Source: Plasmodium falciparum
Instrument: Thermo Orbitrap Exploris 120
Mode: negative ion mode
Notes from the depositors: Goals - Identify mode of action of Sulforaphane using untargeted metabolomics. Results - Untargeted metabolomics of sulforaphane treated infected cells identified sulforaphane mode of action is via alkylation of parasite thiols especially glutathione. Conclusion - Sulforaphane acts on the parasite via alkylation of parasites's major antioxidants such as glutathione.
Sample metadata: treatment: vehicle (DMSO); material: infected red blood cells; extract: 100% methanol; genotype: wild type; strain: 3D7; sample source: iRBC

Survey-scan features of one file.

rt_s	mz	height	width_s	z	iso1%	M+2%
393	91.022	1.4e6	10	-	-	-
404	91.022	1.2e6	6	-	-	-
415	91.022	1.4e6	9	-	-	-
421	701.392	9.3e5	21	1	37	-
422	569.265	1.6e6	6	1	33	5
422	249.055	1.2e6	20	1	8	5
422	87.009	8.4e5	17	1	3	-
430	116.929	8.5e5	4	-	-	-
432	569.265	1.4e6	5	-	-	-
433	94.981	1.3e6	41	-	-	-
435	514.324	5.1e6	105	-	-	-
435	166.054	2.1e6	85	-	-	-
435	91.022	1.3e6	21	-	-	-
445	371.219	3.9e6	21	1	18	3
446	251.071	1.1e6	10	-	-	-
446	91.022	1.2e6	15	-	-	-
448	94.981	1.3e6	64	-	-	-
449	237.091	3.3e6	5	-	-	-
451	563.312	2.3e6	16	1	26	4
454	251.071	2.1e6	8	-	-	-
455	237.091	1.6e7	5	-	-	-
457	267.066	5.7e6	30	-	-	-
459	448.179	1.7e6	21	1	17	10
461	89.024	3.5e6	8	-	-	-
462	497.172	9.6e5	23	-	-	-
464	89.024	7.0e6	5	-	-	-
464	251.071	3.8e6	17	1	8	5
464	489.169	1.0e6	16	1	18	9
465	89.024	5.3e6	3	-	-	-
466	653.282	1.6e6	19	1	29	-
468	89.024	1.1e7	4	-	-	-
469	164.072	2.7e6	11	1	11	-
469	415.183	1.3e6	55	-	-	-
470	89.024	1.5e7	5	-	-	-
472	89.024	2.3e7	4	-	-	-
476	89.024	3.9e7	4	-	-	-
476	128.035	1.3e7	9	-	-	-
480	135.031	3.9e6	9	1	6	-
481	187.042	2.0e6	13	1	7	-
483	89.024	5.5e7	9	1	2	-
483	485.192	9.6e5	25	-	-	-
484	237.083	2.4e6	12	-	-	-
484	238.091	1.5e6	12	-	-	-
487	128.035	3.0e7	11	-	-	-
489	89.024	3.8e7	5	-	-	-
493	128.035	4.2e7	8	1	4	1
493	237.101	2.4e6	11	-	-	-
498	237.083	4.7e6	15	-	-	-
498	714.293	1.1e6	28	-	-	-
498	237.098	4.4e6	21	-	-	-
500	952.391	1.1e6	29	-	-	-
501	237.091	5.9e8	31	1	9	4
501	475.190	9.8e7	29	1	17	8
501	713.289	4.4e6	27	-	-	-
501	299.092	1.8e6	28	-	-	-
502	238.088	2.0e6	31	-	-	-
503	951.388	2.5e6	31	-	-	-
504	237.078	1.0e6	15	-	-	-
504	237.106	9.2e5	12	-	-	-
506	237.084	3.8e6	12	-	-	-
511	80.965	8.7e5	26	-	-	-
513	146.046	1.3e6	8	-	-	-
515	89.024	5.5e6	12	-	-	-
517	689.428	1.7e7	73	1	35	6
517	146.046	2.3e6	4	1	5	-
518	130.087	1.1e7	9	1	6	-
520	146.046	2.4e6	10	-	-	-
520	448.179	2.2e6	14	1	14	8
520	497.172	1.5e6	9	1	14	8
520	620.272	1.3e6	9	1	23	4
523	915.596	2.8e6	17	1	50	15
523	382.173	1.5e6	14	1	15	-
524	166.054	1.6e6	8	-	-	-
526	171.066	8.3e5	13	1	10	-
528	94.981	1.6e6	13	-	-	-
530	89.024	3.7e6	10	-	-	-
530	166.054	2.0e6	6	1	6	-
530	91.022	1.5e6	23	-	-	-
533	487.306	2.3e6	19	1	25	31
533	729.521	2.2e6	19	1	39	8
533	743.537	1.4e6	20	1	42	11
535	89.024	3.3e6	8	-	-	-
535	569.265	1.4e6	11	1	35	-
536	148.044	1.3e6	14	1	5	-
537	166.054	2.0e6	27	-	-	-
537	185.093	1.0e6	21	-	-	-
539	94.981	1.8e6	36	-	-	-
544	203.083	2.0e6	17	1	10	-
552	740.493	4.6e6	32	-	-	-
556	273.076	8.5e5	20	-	-	-
558	741.496	1.9e6	32	-	-	-
558	243.899	9.1e5	7	-	-	-
561	514.324	3.0e7	37	1	27	4
566	89.024	2.6e6	6	-	-	-
567	166.054	1.9e6	22	-	-	-
569	116.072	2.1e6	5	-	-	-
569	116.929	1.2e6	4	-	-	-
575	116.072	5.3e6	15	-	-	-
575	513.329	1.7e6	50	-	-	-
577	116.072	5.6e6	4	1	5	-
577	451.329	5.2e6	50	1	24	3
577	225.161	3.5e6	62	-	-	-
577	89.024	2.5e6	71	-	-	-
577	94.981	2.1e6	18	-	-	-
578	487.306	2.8e6	39	1	27	-
578	677.497	1.7e6	108	1	39	-
580	739.498	9.5e5	106	-	-	-
582	91.022	1.3e6	11	1	2	-
582	489.303	9.8e5	39	-	-	-
583	114.056	2.3e6	5	-	-	-
583	729.521	2.1e6	78	-	-	-
583	166.054	1.6e6	17	-	-	-
584	743.537	1.4e6	80	-	-	-
585	569.265	1.8e6	11	1	33	6
585	730.524	8.9e5	49	-	-	-
586	290.088	1.5e6	21	1	10	-
586	91.022	1.2e6	5	-	-	-
587	114.056	3.3e6	11	1	5	-
592	177.040	1.9e6	23	1	6	-
595	575.312	1.7e6	56	1	31	4
596	253.086	4.6e6	37	-	-	-
598	705.423	1.3e6	28	1	36	-
603	305.045	2.4e6	30	-	-	-
604	116.929	1.0e6	4	-	-	-
604	287.052	8.7e5	17	-	-	-
605	325.115	1.4e6	13	1	13	-
605	383.114	1.4e6	15	1	15	4
606	376.136	1.1e6	13	-	-	-
606	91.022	1.4e6	21	-	-	-
608	180.067	4.8e6	14	1	9	1
608	391.154	9.5e5	12	1	16	5
609	664.118	2.7e6	15	1	22	5
610	94.981	2.3e6	17	-	-	-
612	135.030	3.1e6	14	1	4	-
615	179.056	3.9e6	11	1	7	1
617	246.062	2.1e6	15	1	9	-
619	346.056	8.1e6	15	1	11	-
620	194.906	1.2e6	4	-	-	-
620	116.929	1.0e6	4	-	-	-
622	1009.165	9.8e5	13	1	35	12
623	91.022	1.3e6	8	-	-	-
624	662.102	1.8e7	17	1	24	5
624	540.054	6.0e6	16	1	16	3
624	73.568	9.0e5	14	-	-	-
626	993.657	1.7e6	13	2	74	-
626	91.022	1.6e6	26	1	3	-
628	194.906	1.2e6	5	-	-	-
628	121.041	1.6e6	22	1	6	-
629	94.981	2.2e6	17	-	-	-
637	231.099	2.4e6	12	1	9	2
637	471.105	1.2e6	13	1	14	-
638	166.054	9.9e5	32	-	-	-
639	514.325	5.1e6	18	1	25	4
643	165.019	1.6e6	48	-	-	-
643	165.040	9.7e5	5	-	-	-
645	116.929	2.8e6	4	-	-	-
645	569.265	2.3e6	3	1	34	-
645	194.906	2.0e6	3	-	-	-
645	280.997	8.3e5	4	-	-	-
646	94.981	3.0e6	38	-	-	-
647	181.072	1.1e7	13	1	6	1
647	275.088	2.1e6	16	1	10	-
647	89.024	2.0e6	12	-	-	-
648	371.137	4.1e6	9	1	12	2
648	370.140	1.0e6	9	-	-	-
649	459.263	1.3e6	12	1	22	4
649	385.116	1.2e6	11	1	11	-
649	473.279	1.0e6	13	1	22	5
649	328.058	1.2e6	17	1	12	6
649	116.929	9.4e5	5	-	-	-
651	165.040	2.3e6	17	1	4	-
653	635.143	1.4e6	12	1	24	8
654	613.160	4.8e6	10	1	21	8
656	306.076	7.0e7	17	1	11	4
656	231.062	2.1e6	15	-	-	-
658	91.022	1.3e6	25	-	-	-
660	261.073	2.1e7	13	1	10	1
660	489.143	1.2e6	10	1	16	5
661	130.051	1.5e6	13	1	5	-
663	146.046	1.0e7	4	-	-	-
663	211.076	1.2e6	13	1	5	5
664	246.062	9.5e6	15	1	8	1
664	182.059	1.5e6	7	1	7	-
665	244.059	2.1e6	11	1	7	-
666	118.051	1.8e6	5	1	4	-
666	78.959	1.1e6	28	-	-	-
667	367.105	7.4e6	15	1	13	-
667	89.024	3.0e6	12	-	-	-
668	96.970	4.9e6	9	-	-	-
668	110.985	1.5e6	6	-	-	-
668	71.014	9.0e5	15	-	-	-
669	179.056	1.2e6	26	-	-	-
670	197.808	1.4e7	5	1	2	48
670	195.811	1.1e7	5	-	-	-
670	134.895	4.0e6	5	-	-	-
670	160.842	2.9e6	4	-	-	-
670	366.109	1.8e6	14	1	13	53
670	201.802	1.4e6	5	-	-	-
670	113.024	1.0e6	13	-	-	-
670	164.836	8.5e5	5	-	-	-
